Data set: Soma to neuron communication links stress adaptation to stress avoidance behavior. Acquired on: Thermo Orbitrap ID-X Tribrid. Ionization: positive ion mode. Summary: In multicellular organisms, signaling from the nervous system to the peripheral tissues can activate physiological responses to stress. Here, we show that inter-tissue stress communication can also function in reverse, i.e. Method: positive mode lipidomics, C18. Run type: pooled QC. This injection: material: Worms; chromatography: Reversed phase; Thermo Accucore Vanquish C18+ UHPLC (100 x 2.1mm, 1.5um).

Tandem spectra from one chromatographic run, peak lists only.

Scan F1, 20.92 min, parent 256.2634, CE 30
{256.2633 <100> 188.4171 <11> 127.6415 <11> 110.2754 <11> 70.6865 <11> 56.1942 <12>}

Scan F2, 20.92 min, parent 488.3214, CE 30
{440.3015 <34> 224.8990 <40> 102.1278 <86> 88.1120 <100>}

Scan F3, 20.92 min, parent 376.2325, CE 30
{272.7210 <37> 180.8755 <35> 88.1121 <100>}

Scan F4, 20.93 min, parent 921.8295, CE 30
{349.4137 <6> 228.3020 <8> 103.1315 <12> 102.1276 <100>}

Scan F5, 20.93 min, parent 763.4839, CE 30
{208.4930 <22> 152.6118 <22> 113.6356 <21> 102.1277 <100> 81.5856 <21>}

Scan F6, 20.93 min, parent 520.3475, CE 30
{442.4924 <34> 299.2024 <30> 214.8584 <37> 188.1721 <34> 132.9393 <35> 102.1279 <100> 88.1121 <77>}

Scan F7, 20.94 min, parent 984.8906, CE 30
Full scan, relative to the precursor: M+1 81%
{882.4789 <16> 274.1228 <16> 103.1310 <100>}

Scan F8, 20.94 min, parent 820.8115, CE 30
{575.5043 <26> 535.4716 <63> 459.7579 <21> 409.2285 <16> 209.7514 <18> 111.1460 <16> 102.1275 <100> 97.0436 <14>}

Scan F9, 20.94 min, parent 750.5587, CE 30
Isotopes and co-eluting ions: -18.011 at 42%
{688.9148 <4> 372.2996 <4> 122.9471 <4> 88.1119 <100>}

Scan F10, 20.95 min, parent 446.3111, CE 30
{218.9502 <21> 102.1276 <44> 88.1120 <100> 85.0681 <21>}

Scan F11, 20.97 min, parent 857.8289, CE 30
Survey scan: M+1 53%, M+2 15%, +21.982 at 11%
{601.5219 <48> 589.5204 <75> 575.5022 <67> 137.1323 <53> 135.1171 <61> 123.1171 <71> 121.1007 <59> 109.1009 <69> 97.1009 <60> 95.0856 <100>}

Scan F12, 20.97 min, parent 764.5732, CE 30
{102.1275 <100>}

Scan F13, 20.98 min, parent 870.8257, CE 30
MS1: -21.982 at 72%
{585.4876 <97> 558.6738 <95> 475.4567 <94> 402.7774 <87> 384.7561 <100> 331.0935 <91> 144.8635 <95> 100.9277 <96>}

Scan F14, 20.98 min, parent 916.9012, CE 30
{495.7530 <49> 109.1017 <49> 102.1278 <100>}

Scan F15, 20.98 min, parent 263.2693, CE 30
{146.1538 <25> 132.1378 <100>}

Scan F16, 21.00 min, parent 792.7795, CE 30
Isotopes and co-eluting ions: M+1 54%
{650.8259 <21> 621.1323 <18> 237.6952 <19> 211.6134 <19> 102.1276 <100> 87.2536 <17>}

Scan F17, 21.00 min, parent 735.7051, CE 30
{569.5925 <86> 480.4346 <92> 293.2434 <93> 244.4420 <94> 142.6731 <85> 142.4507 <92> 141.4522 <100> 110.4271 <93> 109.3147 <78> 95.5198 <91>}

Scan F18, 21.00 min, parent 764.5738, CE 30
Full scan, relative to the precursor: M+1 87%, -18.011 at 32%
{541.6656 <7> 255.4917 <7> 103.1313 <9> 102.1275 <100>}

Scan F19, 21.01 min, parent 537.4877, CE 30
{537.4878 <100> 426.3765 <60> 200.8262 <56> 181.8832 <69>}

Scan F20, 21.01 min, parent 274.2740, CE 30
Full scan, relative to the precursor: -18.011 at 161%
{274.2742 <100> 170.1506 <30> 118.8858 <30> 105.6034 <31> 101.5686 <33> 91.5193 <33> 76.4665 <33>}

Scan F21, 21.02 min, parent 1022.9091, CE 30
{685.7783 <100> 263.8031 <94> 248.4881 <92> 140.6735 <91>}

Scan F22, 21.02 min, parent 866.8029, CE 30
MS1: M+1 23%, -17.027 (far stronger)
{606.5435 <43> 605.5466 <56> 580.5269 <56> 567.5153 <54> 566.5140 <97> 565.5096 <100> 471.1171 <27> 181.9728 <33> 97.1008 <32> 95.0855 <68>}

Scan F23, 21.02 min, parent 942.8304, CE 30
{263.6641 <100> 198.8452 <99>}

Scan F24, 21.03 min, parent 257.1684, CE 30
{257.1667 <100> 202.7881 <18> 178.0180 <21> 127.0379 <19> 72.9197 <21>}

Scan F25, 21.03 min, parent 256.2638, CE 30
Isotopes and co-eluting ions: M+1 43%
{256.2640 <100> 197.0843 <10> 194.0096 <16> 104.0080 <12>}

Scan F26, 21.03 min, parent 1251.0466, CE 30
{653.5499 <100> 310.9759 <83> 293.8488 <95> 251.0131 <84>}

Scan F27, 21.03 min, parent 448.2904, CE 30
{224.4407 <44> 167.2910 <46> 133.6518 <49> 88.1121 <100> 63.0042 <44> 50.1886 <42>}

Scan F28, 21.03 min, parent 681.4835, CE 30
{177.4599 <83> 157.4517 <86> 112.7553 <90> 84.5177 <81> 83.1250 <83> 76.4070 <100> 74.9312 <89>}

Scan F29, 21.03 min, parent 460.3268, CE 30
{383.3141 <88> 159.0655 <100> 130.0434 <47> 119.0861 <60> 102.1275 <74> 88.1120 <100> 52.9508 <51>}

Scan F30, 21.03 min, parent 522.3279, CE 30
{433.4476 <41> 130.0457 <49> 115.1454 <45> 102.1276 <65> 96.0746 <42> 88.1114 <100>}
